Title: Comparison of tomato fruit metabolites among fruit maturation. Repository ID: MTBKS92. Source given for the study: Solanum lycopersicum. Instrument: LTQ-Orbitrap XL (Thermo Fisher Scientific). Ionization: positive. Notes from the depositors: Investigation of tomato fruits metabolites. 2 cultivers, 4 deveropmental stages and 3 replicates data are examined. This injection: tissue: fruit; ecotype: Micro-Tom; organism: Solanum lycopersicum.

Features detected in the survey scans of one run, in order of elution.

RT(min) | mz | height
60.29 | 371.101 | 4.4e4
60.29 | 223.064 | 3.5e4
60.32 | 235.175 | 3.8e4
60.35 | 567.447 | 7.4e4
60.35 | 605.402 | 4.8e4
60.56 | 283.175 | 1.2e5
60.56 | 327.201 | 7.8e4
60.62 | 561.376 | 5.2e4
60.68 | 523.420 | 7.7e4
60.68 | 498.427 | 3.8e4
60.77 | 479.394 | 1.1e5
60.80 | 205.633 | 6.5e4
60.80 | 517.350 | 5.5e4
60.80 | 331.284 | 4.6e4
60.80 | 401.248 | 4.3e4
60.80 | 395.255 | 3.0e4
60.83 | 375.249 | 3.0e4
60.87 | 435.306 | 4.3e4
60.87 | 234.132 | 4.1e4
60.87 | 313.274 | 4.0e4
60.87 | 480.397 | 3.0e4
60.90 | 415.237 | 4.5e4
60.90 | 416.275 | 4.4e4
60.90 | 454.401 | 2.7e4
60.96 | 436.371 | 4.3e4
60.96 | 480.426 | 3.2e4
60.99 | 473.324 | 4.5e4
61.09 | 435.368 | 1.5e5
61.09 | 195.123 | 1.5e5
61.09 | 239.149 | 1.3e5
61.09 | 235.176 | 3.5e4
61.24 | 436.400 | 4.6e4
61.24 | 429.298 | 3.3e4
61.27 | 392.373 | 3.7e4
61.33 | 348.319 | 3.2e4
61.42 | 347.316 | 1.4e5
61.42 | 282.286 | 5.3e4
61.42 | 282.271 | 4.8e4
61.42 | 390.313 | 3.7e4
61.42 | 382.204 | 2.9e4
61.45 | 282.272 | 4.5e4
61.45 | 282.291 | 3.1e4
61.47 | 364.342 | 2.1e5
61.47 | 151.097 | 1.4e5
61.47 | 265.253 | 9.1e4
61.47 | 247.242 | 4.5e4
61.47 | 352.321 | 2.9e4
61.61 | 235.184 | 5.2e4
61.61 | 235.187 | 3.9e4
61.67 | 235.175 | 3.1e4
61.76 | 107.070 | 4.4e4
61.86 | 235.176 | 5.4e4
61.95 | 372.347 | 1.2e5
62.12 | 270.279 | 4.5e4
62.18 | 235.175 | 4.0e4
62.18 | 235.186 | 3.4e4
62.18 | 235.188 | 3.2e4
62.28 | 235.176 | 3.4e4
62.91 | 235.176 | 5.5e4
62.91 | 609.263 | 2.8e4
63.08 | 510.400 | 3.0e4
63.25 | 235.184 | 5.4e4
63.25 | 235.176 | 3.9e4
63.28 | 354.337 | 9.7e4
63.28 | 609.294 | 2.8e4
63.48 | 235.176 | 5.7e4
63.62 | 466.374 | 3.3e4
64.15 | 235.176 | 3.4e4
64.29 | 422.348 | 2.7e4
64.39 | 378.044 | 3.0e4
64.69 | 235.184 | 4.7e4
64.69 | 235.176 | 3.8e4
65.16 | 414.358 | 7.6e4
65.40 | 235.186 | 3.7e4
65.70 | 235.184 | 7.5e4
65.70 | 378.044 | 2.8e4
66.27 | 154.990 | 3.1e4
66.31 | 235.177 | 3.9e4
66.34 | 235.185 | 5.1e4
66.51 | 235.185 | 5.7e4
66.63 | 871.479 | 6.8e4
66.63 | 379.156 | 4.1e4
66.63 | 1012.336 | 2.9e4
66.63 | 387.142 | 2.9e4
66.66 | 1245.579 | 4.4e4
66.66 | 682.363 | 4.4e4
66.66 | 738.389 | 3.9e4
66.91 | 284.295 | 1.8e5
67.17 | 519.139 | 2.9e4
67.21 | 235.176 | 4.4e4
67.24 | 554.176 | 8.9e4
67.24 | 371.101 | 8.5e4
67.24 | 537.149 | 2.8e4
67.51 | 546.613 | 3.9e4
67.61 | 462.317 | 3.1e4
67.71 | 387.275 | 4.8e4
67.74 | 378.289 | 2.5e5
67.74 | 741.582 | 1.7e5
67.74 | 219.648 | 1.7e5
67.74 | 248.148 | 1.4e5
67.74 | 423.286 | 1.0e5
67.74 | 443.268 | 7.5e4
67.74 | 232.173 | 6.4e4
67.74 | 458.232 | 5.6e4
67.74 | 427.290 | 3.8e4
67.74 | 742.636 | 3.3e4
67.74 | 785.599 | 2.9e4
67.77 | 386.275 | 2.7e5
67.77 | 341.305 | 2.6e5
67.77 | 557.443 | 2.1e5
67.77 | 770.535 | 1.4e5
67.77 | 370.300 | 1.3e5
67.77 | 761.589 | 1.3e5
67.77 | 565.429 | 1.0e5
67.77 | 463.337 | 9.6e4
67.77 | 444.306 | 9.4e4
67.77 | 549.454 | 9.4e4
67.77 | 249.148 | 6.9e4
67.77 | 801.576 | 6.8e4
67.77 | 188.000 | 6.6e4
67.77 | 403.280 | 5.9e4
67.77 | 376.342 | 4.9e4
67.77 | 653.590 | 4.3e4
67.77 | 736.597 | 3.8e4
67.77 | 744.583 | 3.1e4
67.81 | 429.279 | 6.5e4
67.81 | 227.634 | 6.4e4
67.81 | 453.254 | 6.0e4
67.81 | 384.347 | 5.7e4
67.81 | 199.135 | 4.5e4
67.81 | 387.777 | 2.9e4
67.84 | 267.268 | 4.6e4
67.84 | 240.161 | 3.5e4
67.87 | 546.278 | 9.0e4
67.87 | 338.342 | 4.7e4
68.06 | 310.310 | 4.1e4
68.26 | 235.176 | 4.6e4
68.40 | 551.351 | 5.7e4
68.50 | 235.184 | 4.9e4
68.53 | 235.177 | 3.4e4
68.67 | 235.186 | 2.8e4
68.97 | 235.177 | 3.6e4
69.81 | 125.986 | 3.8e4
70.21 | 235.176 | 3.0e4
70.44 | 545.944 | 1.1e5
70.51 | 235.185 | 4.2e4
70.57 | 235.176 | 4.4e4
70.81 | 540.612 | 2.1e5
71.07 | 551.853 | 4.0e4
71.11 | 442.389 | 6.6e4
71.34 | 235.184 | 4.3e4
71.78 | 235.184 | 5.5e4
71.78 | 235.177 | 3.4e4
71.78 | 609.298 | 2.9e4
71.81 | 534.937 | 8.4e4
72.22 | 235.177 | 5.2e4
72.25 | 541.615 | 2.9e4
72.66 | 556.607 | 2.8e4
72.69 | 235.177 | 4.0e4
73.19 | 535.606 | 3.1e4
73.36 | 628.195 | 3.0e4
73.39 | 235.176 | 4.8e4
73.39 | 235.185 | 4.4e4
74.06 | 235.185 | 3.1e4
74.42 | 235.177 | 4.0e4
74.54 | 541.281 | 8.7e4
74.84 | 371.316 | 4.0e4
74.98 | 235.176 | 3.3e4
75.21 | 149.023 | 9.8e4
75.21 | 279.159 | 4.3e4
75.25 | 167.034 | 3.3e4
75.38 | 235.184 | 4.3e4
75.42 | 535.271 | 6.3e4
75.93 | 144.982 | 1.4e5
75.99 | 235.177 | 4.3e4
75.99 | 235.185 | 3.8e4
76.36 | 235.176 | 2.9e4
76.36 | 235.186 | 2.7e4
76.47 | 470.420 | 1.2e5
77.41 | 235.175 | 2.8e4
77.88 | 111.020 | 3.8e4
78.45 | 235.184 | 5.3e4
78.45 | 235.177 | 3.6e4
78.72 | 144.982 | 1.8e5
78.76 | 399.347 | 5.7e4
79.00 | 235.176 | 3.0e4
79.10 | 144.982 | 1.8e5
79.24 | 635.413 | 3.5e4
79.84 | 144.982 | 1.9e5
79.84 | 415.282 | 3.5e4
80.01 | 146.980 | 1.0e5
80.25 | 144.982 | 2.0e5
80.25 | 503.334 | 4.9e4
80.28 | 649.429 | 3.2e4
80.35 | 235.185 | 3.4e4
80.72 | 473.324 | 4.2e4
80.72 | 429.298 | 3.5e4
80.75 | 517.350 | 4.5e4
80.75 | 1081.610 | 4.1e4
80.75 | 605.402 | 3.9e4
